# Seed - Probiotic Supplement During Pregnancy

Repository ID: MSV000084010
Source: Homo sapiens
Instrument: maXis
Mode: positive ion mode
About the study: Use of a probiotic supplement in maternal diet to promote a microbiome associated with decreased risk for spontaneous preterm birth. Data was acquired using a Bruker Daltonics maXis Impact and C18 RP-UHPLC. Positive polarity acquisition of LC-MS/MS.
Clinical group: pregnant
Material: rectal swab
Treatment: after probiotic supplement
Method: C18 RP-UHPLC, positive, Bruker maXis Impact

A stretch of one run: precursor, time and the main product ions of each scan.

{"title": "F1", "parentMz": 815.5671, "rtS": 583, "data": [[815.567, 1.00], [813.549, 0.01], [787.055, 0.01], [786.547, 0.01], [785.543, 0.01], [371.242, 0.01], [365.131, 0.01], [337.106, 0.01], [175.133, 0.01], [117.091, 0.01]]}

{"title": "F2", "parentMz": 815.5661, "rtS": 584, "data": [[815.567, 1.00], [786.541, 0.01], [447.291, 0.01], [337.107, 0.01], [157.101, 0.01]]}

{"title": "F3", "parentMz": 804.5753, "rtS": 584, "data": [[802.893, 0.46], [795.550, 0.25], [737.508, 0.36], [679.467, 0.56], [621.419, 0.53], [563.382, 0.58], [505.337, 0.67], [448.295, 0.26], [447.296, 1.00], [389.253, 0.63], [331.209, 0.26], [233.175, 0.34], [186.125, 0.36], [175.133, 0.58], [157.122, 0.28], [157.104, 0.33], [117.092, 0.73], [115.075, 0.24]]}

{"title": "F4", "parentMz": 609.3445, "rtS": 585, "data": [[609.343, 1.00], [607.465, 0.06], [607.331, 0.32], [606.406, 0.04], [300.064, 0.04]]}

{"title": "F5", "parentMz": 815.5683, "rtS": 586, "data": [[815.568, 1.00], [815.060, 0.04], [814.563, 0.05]]}

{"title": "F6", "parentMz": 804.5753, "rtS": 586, "data": [[795.551, 0.36], [737.506, 0.48], [679.463, 0.66], [621.422, 0.72], [564.385, 0.32], [563.379, 0.76], [505.339, 0.76], [447.295, 1.00], [389.254, 0.84], [331.211, 0.36], [313.202, 0.31], [233.175, 0.49], [186.123, 0.49], [175.133, 0.65], [157.123, 0.33], [157.103, 0.29], [117.090, 0.96], [115.075, 0.35]]}

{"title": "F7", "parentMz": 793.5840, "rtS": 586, "data": [[425.313, 0.09], [367.271, 0.14], [309.228, 0.10], [291.215, 0.10], [233.174, 0.29], [204.153, 0.08], [176.137, 0.11], [175.133, 1.00], [166.126, 0.12], [157.122, 0.39], [137.107, 0.36], [118.094, 0.12], [117.091, 1.00], [115.076, 0.55], [108.085, 0.60], [101.097, 0.09], [99.080, 0.32], [87.043, 0.21]]}

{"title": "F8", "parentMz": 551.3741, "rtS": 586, "data": [[551.374, 1.00], [549.388, 0.03], [305.096, 0.03], [250.068, 0.02], [249.063, 0.03], [247.049, 0.04], [175.132, 0.03], [175.068, 0.04]]}

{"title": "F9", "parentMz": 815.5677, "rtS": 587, "data": [[815.567, 1.00], [815.061, 0.06], [814.560, 0.06]]}

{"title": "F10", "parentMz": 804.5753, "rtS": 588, "data": [[795.550, 0.38], [737.507, 0.50], [679.467, 0.63], [621.423, 0.65], [563.380, 0.79], [505.338, 0.91], [447.296, 1.00], [389.253, 0.85], [331.212, 0.40], [313.200, 0.34], [233.175, 0.43], [186.123, 0.31], [175.133, 0.80], [157.122, 0.33], [157.103, 0.37], [117.090, 0.93], [115.075, 0.35], [99.080, 0.28]]}

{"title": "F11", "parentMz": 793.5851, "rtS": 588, "data": [[425.315, 0.13], [367.271, 0.14], [309.229, 0.11], [291.214, 0.07], [233.176, 0.44], [176.137, 0.08], [175.133, 0.86], [166.128, 0.21], [159.137, 0.08], [157.122, 0.57], [137.106, 0.33], [117.090, 1.00], [115.075, 0.47], [108.085, 0.76], [101.094, 0.07], [99.080, 0.21], [97.064, 0.07], [87.043, 0.28]]}

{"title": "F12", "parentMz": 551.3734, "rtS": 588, "data": [[551.373, 1.00], [549.369, 0.03], [505.342, 0.03], [481.235, 0.02], [467.320, 0.02], [447.291, 0.02], [423.192, 0.02], [365.147, 0.01], [337.109, 0.01], [307.107, 0.02], [262.137, 0.01], [249.062, 0.04], [247.044, 0.01], [234.075, 0.02], [232.113, 0.01], [209.032, 0.01], [203.090, 0.02], [174.072, 0.04]]}

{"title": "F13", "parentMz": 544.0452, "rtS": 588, "data": [[505.341, 0.07], [496.328, 0.05], [467.806, 0.06], [467.312, 0.10], [447.299, 0.17], [445.277, 0.06], [438.289, 0.12], [409.764, 0.05], [409.269, 0.13], [389.254, 0.19], [387.238, 0.06], [351.224, 0.07], [331.210, 0.07], [313.199, 0.09], [262.149, 0.09], [261.146, 1.00], [203.094, 0.05], [117.090, 0.10]]}

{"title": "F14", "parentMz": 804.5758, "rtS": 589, "data": [[795.551, 0.38], [737.507, 0.51], [679.465, 0.60], [621.424, 0.75], [563.380, 0.69], [505.339, 0.85], [448.299, 0.27], [447.296, 1.00], [389.253, 0.89], [331.212, 0.29], [313.201, 0.29], [233.175, 0.32], [186.124, 0.39], [175.133, 0.60], [157.102, 0.33], [117.090, 0.84], [115.075, 0.39], [99.080, 0.29]]}

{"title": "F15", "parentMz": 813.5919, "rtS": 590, "data": [[810.524, 0.47], [795.553, 0.41], [737.516, 0.69], [679.465, 0.78], [622.428, 0.39], [621.421, 1.00], [563.381, 0.95], [506.347, 0.60], [505.334, 0.95], [447.296, 0.90], [389.251, 0.56], [233.174, 0.56], [186.126, 0.43], [175.131, 0.59], [157.120, 0.59], [157.103, 0.60], [117.089, 0.86], [99.081, 0.38]]}

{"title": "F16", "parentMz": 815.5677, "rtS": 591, "data": [[815.567, 1.00], [815.061, 0.11], [814.560, 0.12]]}

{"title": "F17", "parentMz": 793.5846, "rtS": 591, "data": [[425.313, 0.13], [367.270, 0.13], [309.227, 0.12], [234.178, 0.08], [233.175, 0.48], [204.153, 0.08], [176.137, 0.08], [175.133, 0.90], [166.127, 0.20], [159.137, 0.09], [157.123, 0.56], [137.105, 0.25], [117.090, 1.00], [115.075, 0.42], [108.085, 0.78], [101.095, 0.13], [99.080, 0.33], [87.043, 0.35]]}

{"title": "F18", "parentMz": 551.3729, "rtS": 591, "data": [[551.372, 1.00], [505.340, 0.02], [447.296, 0.02], [423.193, 0.01], [365.142, 0.03], [307.106, 0.02], [305.092, 0.01], [249.060, 0.03], [247.047, 0.02], [232.114, 0.01], [204.089, 0.02], [203.093, 0.03], [191.018, 0.01], [189.007, 0.02], [175.070, 0.02], [174.073, 0.02], [117.092, 0.01], [115.961, 0.01]]}

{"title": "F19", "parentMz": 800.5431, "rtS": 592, "data": [[800.543, 1.00], [795.552, 0.14], [737.509, 0.16], [679.467, 0.21], [621.423, 0.26], [563.379, 0.24], [561.366, 0.09], [505.337, 0.27], [447.295, 0.31], [445.280, 0.11], [389.253, 0.22], [387.238, 0.10], [233.174, 0.12], [175.133, 0.22], [157.104, 0.11], [117.090, 0.23], [115.074, 0.18], [99.080, 0.09]]}

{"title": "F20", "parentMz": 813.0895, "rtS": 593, "data": [[810.529, 0.39], [795.552, 0.70], [737.501, 0.51], [679.477, 0.45], [621.422, 1.00], [563.379, 0.74], [506.335, 0.32], [505.342, 0.47], [447.293, 0.69], [445.274, 0.26], [389.253, 0.50], [233.176, 0.40], [175.132, 0.26], [157.123, 0.27], [157.103, 0.43], [117.089, 0.33], [115.074, 0.33], [99.080, 0.29]]}

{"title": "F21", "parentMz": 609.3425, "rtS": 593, "data": [[609.345, 1.00], [607.443, 0.03], [607.329, 0.40], [355.071, 0.04]]}

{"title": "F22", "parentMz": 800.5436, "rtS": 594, "data": [[800.543, 1.00], [795.554, 0.06], [737.507, 0.08], [679.466, 0.10], [621.423, 0.09], [563.382, 0.12], [505.337, 0.15], [503.321, 0.06], [447.295, 0.14], [445.278, 0.05], [389.254, 0.11], [233.175, 0.05], [186.124, 0.04], [175.133, 0.06], [157.122, 0.04], [117.091, 0.11], [115.075, 0.09], [99.080, 0.05]]}

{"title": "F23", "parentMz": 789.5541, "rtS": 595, "data": [[787.535, 0.20], [787.051, 0.36], [786.543, 0.39], [591.375, 0.19], [533.331, 0.20], [505.338, 0.20], [475.289, 0.30], [417.249, 0.48], [233.175, 0.35], [200.120, 0.19], [175.133, 0.77], [157.122, 0.67], [117.090, 1.00], [115.075, 0.56], [108.085, 0.48], [99.080, 0.41], [87.044, 0.72], [81.030, 0.20]]}

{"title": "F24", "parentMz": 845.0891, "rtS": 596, "data": [[845.091, 1.00], [843.578, 0.07], [843.261, 0.01], [842.922, 0.03], [842.594, 0.03], [842.259, 0.05], [842.098, 0.01], [841.924, 0.05], [841.591, 0.03], [841.532, 0.01], [816.574, 0.01], [816.063, 0.02], [815.564, 0.01], [563.383, 0.01], [337.104, 0.02]]}

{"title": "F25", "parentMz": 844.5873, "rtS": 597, "data": [[844.589, 1.00], [842.939, 0.01], [842.588, 0.02], [842.252, 0.03], [841.916, 0.03], [841.589, 0.03], [816.057, 0.01], [737.511, 0.01], [505.337, 0.01], [337.107, 0.01]]}

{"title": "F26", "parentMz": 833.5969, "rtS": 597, "data": [[795.552, 0.30], [738.515, 0.27], [737.509, 0.47], [679.465, 0.62], [621.423, 0.91], [563.383, 0.63], [506.343, 0.26], [505.339, 0.92], [448.300, 0.26], [447.294, 0.94], [389.255, 0.77], [313.200, 0.30], [233.174, 0.45], [186.124, 0.42], [175.132, 0.78], [157.103, 0.52], [117.090, 1.00], [115.074, 0.33]]}

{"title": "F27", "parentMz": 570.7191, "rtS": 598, "data": [[570.721, 1.00], [567.399, 0.02], [481.230, 0.03], [365.139, 0.03], [337.112, 0.02], [249.062, 0.02], [174.074, 0.03]]}

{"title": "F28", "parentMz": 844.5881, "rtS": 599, "data": [[844.588, 1.00], [842.579, 0.01], [842.252, 0.01], [841.922, 0.02], [841.583, 0.01]]}

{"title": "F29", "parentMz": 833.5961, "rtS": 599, "data": [[795.546, 0.42], [737.506, 0.49], [679.465, 0.69], [621.422, 0.79], [563.379, 0.78], [506.339, 0.27], [505.337, 0.81], [447.294, 0.92], [389.252, 0.77], [331.210, 0.26], [313.201, 0.25], [233.174, 0.31], [186.124, 0.42], [175.133, 0.68], [157.122, 0.30], [157.102, 0.34], [117.090, 1.00], [115.075, 0.34]]}

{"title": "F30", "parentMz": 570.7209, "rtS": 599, "data": [[570.721, 1.00], [563.381, 0.01], [447.290, 0.01], [423.192, 0.01], [365.147, 0.01], [337.103, 0.01], [307.097, 0.01], [261.135, 0.01], [249.063, 0.01], [247.049, 0.01], [232.114, 0.01], [204.092, 0.02], [203.090, 0.02], [191.021, 0.02], [174.071, 0.02], [155.054, 0.01], [154.055, 0.01]]}
